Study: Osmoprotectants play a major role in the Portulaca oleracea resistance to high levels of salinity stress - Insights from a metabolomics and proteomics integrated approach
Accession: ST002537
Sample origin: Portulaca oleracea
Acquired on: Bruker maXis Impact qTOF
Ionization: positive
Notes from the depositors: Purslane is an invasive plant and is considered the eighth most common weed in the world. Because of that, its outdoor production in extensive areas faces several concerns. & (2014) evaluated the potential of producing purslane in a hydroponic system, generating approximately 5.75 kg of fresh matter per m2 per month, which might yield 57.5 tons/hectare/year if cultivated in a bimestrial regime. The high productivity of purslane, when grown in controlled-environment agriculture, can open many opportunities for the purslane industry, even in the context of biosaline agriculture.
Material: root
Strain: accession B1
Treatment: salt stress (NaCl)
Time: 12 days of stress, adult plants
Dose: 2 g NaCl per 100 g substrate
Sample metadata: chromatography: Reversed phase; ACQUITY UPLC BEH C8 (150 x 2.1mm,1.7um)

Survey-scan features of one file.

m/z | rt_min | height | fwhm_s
327.0 | 10.61 | 1.7e3 | 16
778.2 | 10.62 | 1.1e3 | 8
681.5 | 10.62 | 8.4e2 | 16
362.9 | 10.63 | 1.2e3 | 10
896.6 | 10.63 | 9.4e2 | 22
1013.2 | 10.64 | 8.2e2 | 11
301.1 | 10.65 | 1.8e3 | 17
285.0 | 10.65 | 1.7e3 | 5
327.1 | 10.65 | 1.0e3 | 6
406.3 | 10.65 | 9.6e2 | 7
430.9 | 10.65 | 9.2e2 | 10
362.9 | 10.66 | 1.8e3 | 7
867.6 | 10.66 | 8.0e2 | 10
294.9 | 10.67 | 2.4e3 | 4
954.7 | 10.67 | 8.0e2 | 13
327.2 | 10.68 | 1.5e3 | 4
285.0 | 10.69 | 2.0e3 | 3
523.9 | 10.69 | 1.1e3 | 30
308.2 | 10.69 | 8.2e2 | 3
470.3 | 10.71 | 1.4e3 | 64
473.8 | 10.71 | 1.0e3 | 8
307.2 | 10.71 | 2.4e3 | 10
720.2 | 10.71 | 1.1e3 | 16
367.1 | 10.71 | 8.9e2 | 6
984.2 | 10.72 | 8.1e2 | 3
285.0 | 10.73 | 1.8e3 | 4
353.3 | 10.73 | 9.2e2 | 23
430.9 | 10.74 | 1.1e3 | 13
777.9 | 10.74 | 1.1e3 | 7
327.2 | 10.77 | 1.3e3 | 4
368.4 | 10.77 | 1.0e3 | 6
301.1 | 10.78 | 1.8e3 | 6
855.6 | 10.78 | 1.6e3 | 20
838.6 | 10.78 | 1.2e3 | 24
388.2 | 10.78 | 8.8e2 | 9
362.9 | 10.79 | 1.5e3 | 5
297.2 | 10.80 | 1.1e3 | 3
739.5 | 10.80 | 1.0e3 | 11
513.8 | 10.81 | 8.4e2 | 3
875.0 | 10.81 | 8.3e2 | 9
471.8 | 10.81 | 2.4e3 | 2
489.8 | 10.81 | 1.5e3 | 4
461.4 | 10.81 | 1.0e3 | 25
833.7 | 10.82 | 1.7e3 | 16
926.2 | 10.82 | 9.7e2 | 23
306.9 | 10.83 | 1.0e3 | 21
353.3 | 10.83 | 9.7e2 | 4
839.6 | 10.83 | 9.3e2 | 8
751.5 | 10.83 | 8.8e2 | 10
327.2 | 10.84 | 1.5e3 | 8
664.5 | 10.84 | 1.0e3 | 12
549.4 | 10.84 | 8.6e2 | 5
839.1 | 10.85 | 8.7e2 | 16
1223.0 | 10.85 | 8.4e2 | 6
294.9 | 10.86 | 2.4e3 | 7
359.3 | 10.86 | 8.0e2 | 7
307.2 | 10.87 | 1.9e3 | 6
854.6 | 10.87 | 1.7e3 | 16
1012.7 | 10.87 | 1.0e3 | 10
362.9 | 10.88 | 1.5e3 | 4
642.8 | 10.88 | 8.4e2 | 5
327.0 | 10.89 | 1.3e3 | 20
1071.3 | 10.89 | 8.8e2 | 3
308.2 | 10.89 | 8.3e2 | 8
482.4 | 10.91 | 1.1e3 | 36
433.3 | 10.91 | 1.0e3 | 12
758.9 | 10.91 | 9.2e2 | 17
875.0 | 10.91 | 8.4e2 | 5
719.8 | 10.92 | 1.0e3 | 3
397.3 | 10.92 | 9.7e2 | 17
700.8 | 10.92 | 9.1e2 | 5
836.3 | 10.93 | 1.2e3 | 10
623.5 | 10.93 | 8.5e2 | 6
954.7 | 10.93 | 8.4e2 | 6
438.4 | 10.93 | 8.2e2 | 18
925.7 | 10.93 | 8.2e2 | 24
388.2 | 10.94 | 1.1e3 | 11
378.9 | 10.94 | 9.3e2 | 13
461.4 | 10.94 | 8.7e2 | 4
362.9 | 10.95 | 1.3e3 | 3
778.2 | 10.95 | 1.1e3 | 24
339.3 | 10.95 | 1.0e3 | 7
868.1 | 10.95 | 9.8e2 | 11
327.2 | 10.96 | 1.7e3 | 2
681.5 | 10.96 | 1.2e3 | 17
720.2 | 10.96 | 9.4e2 | 7
316.9 | 10.96 | 8.0e2 | 7
832.7 | 10.96 | 2.5e3 | 8
294.9 | 10.97 | 2.6e3 | 7
362.9 | 10.98 | 1.3e3 | 2
430.9 | 10.99 | 9.8e2 | 3
301.1 | 11.00 | 1.3e3 | 4
368.4 | 11.00 | 1.0e3 | 4
397.4 | 11.00 | 1.0e3 | 4
955.7 | 11.00 | 8.5e2 | 22
353.3 | 11.00 | 8.0e2 | 12
327.2 | 11.01 | 1.6e3 | 3
505.9 | 11.01 | 1.2e3 | 7
424.9 | 11.01 | 1.2e3 | 26
471.8 | 11.01 | 1.2e3 | 6
297.9 | 11.01 | 8.2e2 | 4
838.7 | 11.01 | 1.7e3 | 3
816.9 | 11.01 | 1.1e3 | 8
983.7 | 11.03 | 1.0e3 | 13
367.1 | 11.03 | 8.5e2 | 10
307.2 | 11.05 | 2.3e3 | 4
461.4 | 11.06 | 1.0e3 | 19
344.2 | 11.06 | 1.2e3 | 45
739.9 | 11.06 | 1.0e3 | 12
723.0 | 11.07 | 9.9e2 | 4
362.9 | 11.09 | 1.3e3 | 7
758.9 | 11.09 | 9.9e2 | 21
836.3 | 11.09 | 9.5e2 | 7
489.8 | 11.09 | 8.0e2 | 2
778.6 | 11.11 | 9.7e2 | 11
327.2 | 11.12 | 2.0e3 | 5
984.2 | 11.12 | 8.8e2 | 30
431.2 | 11.12 | 8.8e2 | 29
720.2 | 11.13 | 1.2e3 | 15
430.9 | 11.14 | 9.0e2 | 5
809.6 | 11.16 | 1.1e3 | 43
777.9 | 11.16 | 1.3e3 | 12
368.4 | 11.16 | 9.3e2 | 6
693.5 | 11.16 | 8.9e2 | 13
954.7 | 11.16 | 8.6e2 | 10
315.2 | 11.17 | 1.0e3 | 7
301.1 | 11.18 | 1.5e3 | 12
430.9 | 11.18 | 9.3e2 | 6
955.2 | 11.19 | 1.1e3 | 8
867.6 | 11.19 | 1.0e3 | 30
661.8 | 11.20 | 9.8e2 | 12
367.1 | 11.20 | 8.1e2 | 11
324.2 | 11.21 | 9.6e2 | 22
483.3 | 11.21 | 8.5e2 | 3
839.1 | 11.22 | 9.9e2 | 16
549.4 | 11.22 | 9.6e2 | 18
700.8 | 11.23 | 9.0e2 | 16
430.9 | 11.23 | 8.5e2 | 7
307.2 | 11.24 | 2.3e3 | 20
327.2 | 11.25 | 1.4e3 | 3
983.7 | 11.25 | 9.3e2 | 3
471.8 | 11.26 | 1.1e3 | 18
378.9 | 11.26 | 1.1e3 | 67
797.2 | 11.26 | 9.0e2 | 12
780.6 | 11.27 | 8.9e2 | 17
797.6 | 11.27 | 8.8e2 | 21
301.1 | 11.28 | 1.7e3 | 7
522.6 | 11.28 | 8.6e2 | 8
523.9 | 11.28 | 8.3e2 | 8
925.7 | 11.29 | 8.8e2 | 3
781.1 | 11.31 | 1.0e3 | 5
954.7 | 11.31 | 8.9e2 | 8
324.2 | 11.33 | 9.6e2 | 2
700.8 | 11.33 | 9.3e2 | 15
327.2 | 11.34 | 1.3e3 | 7
363.3 | 11.34 | 8.0e2 | 7
681.5 | 11.36 | 9.7e2 | 34
310.9 | 11.36 | 2.0e3 | 10
894.3 | 11.36 | 8.0e2 | 8
720.2 | 11.38 | 1.0e3 | 9
839.1 | 11.38 | 9.3e2 | 6
297.9 | 11.38 | 8.6e2 | 3
486.3 | 11.38 | 8.4e2 | 17
301.1 | 11.39 | 1.7e3 | 6
816.9 | 11.39 | 1.1e3 | 9
397.3 | 11.40 | 1.2e3 | 4
362.9 | 11.41 | 1.5e3 | 15
353.3 | 11.42 | 1.1e3 | 5
797.2 | 11.45 | 1.0e3 | 8
329.2 | 11.46 | 2.4e3 | 28
360.3 | 11.46 | 8.9e2 | 6
700.5 | 11.46 | 8.8e2 | 6
759.2 | 11.46 | 1.5e3 | 67
664.5 | 11.47 | 9.4e2 | 17
293.2 | 11.48 | 1.3e3 | 22
926.2 | 11.48 | 8.5e2 | 9
549.4 | 11.48 | 8.3e2 | 3
855.6 | 11.48 | 8.1e2 | 10
758.2 | 11.48 | 8.1e2 | 3
430.9 | 11.50 | 9.9e2 | 22
468.4 | 11.50 | 8.4e2 | 10
954.7 | 11.51 | 8.9e2 | 5
816.9 | 11.51 | 8.4e2 | 2
739.2 | 11.51 | 8.4e2 | 11
388.2 | 11.53 | 1.1e3 | 28
867.6 | 11.53 | 1.0e3 | 16
461.4 | 11.53 | 8.2e2 | 42
1012.7 | 11.55 | 8.2e2 | 6
327.2 | 11.56 | 1.4e3 | 5
868.1 | 11.56 | 1.0e3 | 13
897.1 | 11.56 | 8.8e2 | 6
925.7 | 11.56 | 8.3e2 | 18
438.4 | 11.57 | 1.2e3 | 13
367.1 | 11.57 | 8.4e2 | 15
471.8 | 11.58 | 1.7e3 | 5
301.1 | 11.58 | 1.7e3 | 9
409.4 | 11.58 | 8.5e2 | 3
780.6 | 11.58 | 8.3e2 | 13
855.6 | 11.58 | 8.2e2 | 5
836.3 | 11.59 | 9.2e2 | 9
